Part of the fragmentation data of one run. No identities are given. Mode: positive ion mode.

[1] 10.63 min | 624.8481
158.9377 94
158.9667 205
200.9500 69
216.9217 251
218.9166 112
226.9527 334
270.9809 94
331.9566 72
352.9042 69
393.9783 104
413.9693 66
455.9586 67
478.9851 75
539.9465 72
539.9998 137
558.0095 65
622.0276 999
623.0333 216

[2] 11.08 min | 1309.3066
299.0477 206
373.0692 198
467.0412 177
467.0966 210
541.1188 999
542.0707 160
542.1277 463
543.1230 258
669.1425 154
743.1685 323
744.1631 152
745.1383 237
1239.2941 356
1239.3448 258
1240.3130 372
1241.3274 410
1242.3171 331
1243.3070 172

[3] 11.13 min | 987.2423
149.0441 75
167.0559 155
190.9072 63
225.0441 141
226.9500 149
239.0964 99
241.0887 69
270.9821 61
299.0596 125
356.0816 91
359.0257 130
360.0277 62
417.0122 68
430.9215 97
505.1011 131
985.0875 73
985.2347 999
987.2392 830

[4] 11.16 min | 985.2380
167.0592 164
225.0387 143
226.9527 81
239.0928 276
240.0959 110
299.0638 207
300.0541 111
301.0585 82
355.0640 183
357.0666 73
359.0258 126
361.0321 92
415.0219 86
429.0920 64
430.0847 90
431.0868 63
504.1031 64
985.2383 999

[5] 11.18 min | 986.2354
167.0567 54
225.0445 62
226.9510 53
239.0949 107
241.0827 42
299.0600 132
300.0598 75
301.0608 53
355.0651 44
356.0804 57
357.0658 58
359.0179 83
360.0329 40
362.0251 39
429.0936 43
431.0824 47
433.0966 45
986.2332 999

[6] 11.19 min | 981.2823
167.0564 372
225.0446 432
239.0949 999
240.0958 235
241.0950 145
299.0600 999
300.0591 432
344.9766 141
355.0688 677
356.0641 136
357.0587 190
359.0246 439
360.0263 268
361.0209 140
415.0396 227
429.0777 411
430.0853 269
503.1040 229

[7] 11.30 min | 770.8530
158.9640 165
226.9531 999
227.9568 35
294.9380 117
362.9268 143

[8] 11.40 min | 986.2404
167.0566 50
226.0427 51
226.9500 121
239.0974 197
240.0938 84
241.0924 54
299.0622 107
300.0676 57
301.0620 101
355.0687 60
356.0593 48
357.0566 67
358.0625 49
359.0300 124
361.0327 58
415.0241 42
429.0819 51
986.2420 999

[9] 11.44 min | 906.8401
158.9595 113
200.9549 39
216.9228 44
226.9526 999
227.9104 39
227.9578 82
228.9952 49
247.1112 38
292.9565 39
294.9050 66
294.9382 135
298.0081 39
362.9268 277
430.8830 150
430.9120 231
498.8920 94
498.9321 67

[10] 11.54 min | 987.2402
167.0602 145
226.9557 69
239.0749 74
239.1012 100
241.0773 71
270.9868 69
286.0089 67
299.0636 97
301.0603 69
355.0726 84
357.0613 90
360.0369 104
361.0255 114
362.0229 83
417.0394 86
985.0599 86
985.2393 999
987.2402 998

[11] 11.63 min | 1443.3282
359.0519 184
360.0471 121
433.0847 237
434.0704 156
435.0714 136
467.0995 150
541.1259 999
542.0815 188
542.1205 412
543.1135 257
544.1140 126
545.0897 110
615.1371 202
616.1266 131
618.1414 114
1373.3123 132
1375.3618 240
1376.3512 122

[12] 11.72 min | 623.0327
123.0912 300
174.9971 358
281.0052 376
288.9280 363
290.9233 403
393.9464 430
415.9624 318
416.9720 309
455.9843 385
478.0000 323
539.9415 453
540.0095 999
557.9802 394
623.0322 721

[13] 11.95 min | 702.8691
158.9639 310
186.9751 35
223.0536 46
226.9524 999
227.9559 42
294.9378 77
362.9255 115
430.9223 50

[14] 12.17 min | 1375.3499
158.9652 189
175.9598 57
200.9596 82
226.9538 645
362.8923 67
362.9185 77
420.8889 55
430.9148 162
498.8842 63
566.8658 63
624.8433 72
770.8353 64
796.7984 74
965.7892 56
1373.1714 132
1373.3326 501
1373.3711 594
1375.3545 999

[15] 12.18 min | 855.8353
158.9639 184
174.9492 59
200.9509 145
216.9234 83
218.9115 52
226.9529 999
243.9407 300
283.0208 68
294.9406 52
310.9205 99
336.9274 59
354.8928 43
362.9255 118
379.9045 90
430.9108 126
447.8988 123
582.8875 53
769.4879 99

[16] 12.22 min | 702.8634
158.9646 300
226.9508 999
227.9578 36
294.9360 47
362.9256 125
430.9104 55

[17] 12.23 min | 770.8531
158.9652 150
226.9516 999
227.9565 47
294.9377 64
362.9237 182
430.9137 95

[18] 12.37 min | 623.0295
289.9441 80
331.9553 103
333.9537 65
351.9550 101
391.9815 70
393.9723 281
413.9776 181
415.9683 185
455.9075 70
455.9891 251
457.9906 103
475.9914 324
477.9870 404
540.0070 999
541.0107 105
557.9496 69
558.0220 358
623.0323 961

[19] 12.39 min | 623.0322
269.9402 61
289.9462 90
331.9510 123
349.9662 49
351.9590 146
393.9730 142
413.9754 118
415.9725 159
455.9873 145
457.9857 70
475.9948 154
477.9930 346
478.9662 52
478.9963 49
540.0074 932
541.0161 96
558.0195 248
623.0338 999

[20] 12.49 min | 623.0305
287.9458 63
289.9414 73
331.9556 133
351.9621 110
353.9567 71
373.9643 82
393.9701 238
395.9693 62
413.9733 162
415.9686 171
455.9909 163
475.9961 236
477.9894 336
478.9861 75
540.0065 999
541.0089 103
558.0170 344
623.0302 883

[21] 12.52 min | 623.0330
125.9918 52
289.9467 71
331.9544 121
351.9545 86
373.9632 51
393.9731 260
413.9789 129
415.9749 174
455.9843 205
457.9826 54
475.9939 229
477.9912 424
478.9920 52
540.0056 999
541.0078 139
558.0165 329
559.0173 52
623.0319 845

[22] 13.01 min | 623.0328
287.9469 53
289.9425 110
290.9300 57
331.9545 118
351.9595 108
353.9503 64
393.9692 267
413.9786 145
415.9732 165
455.9887 220
457.9815 59
475.9953 272
477.9886 454
478.9806 64
540.0059 999
541.0100 143
558.0186 370
623.0309 932

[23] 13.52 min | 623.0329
125.9949 64
289.9433 80
311.9466 53
329.9585 53
331.9517 131
351.9617 101
393.9707 278
413.9756 149
415.9731 147
455.9880 249
457.9846 86
475.9944 291
477.9880 414
540.0066 999
541.0089 149
558.0173 337
559.0197 56
623.0312 971

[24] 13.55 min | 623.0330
125.9935 51
289.9445 71
291.9400 49
331.9539 103
351.9619 94
353.9545 56
373.9672 52
393.9722 253
413.9761 147
415.9723 164
455.9879 209
457.9881 76
475.9955 233
477.9904 437
540.0052 999
541.0094 131
558.0190 354
623.0312 894

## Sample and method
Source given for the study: animalia
Instrument: maXis
Preparation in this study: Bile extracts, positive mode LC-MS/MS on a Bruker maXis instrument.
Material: bile
Method: positive mode LC-MS/MS, maXis
Project: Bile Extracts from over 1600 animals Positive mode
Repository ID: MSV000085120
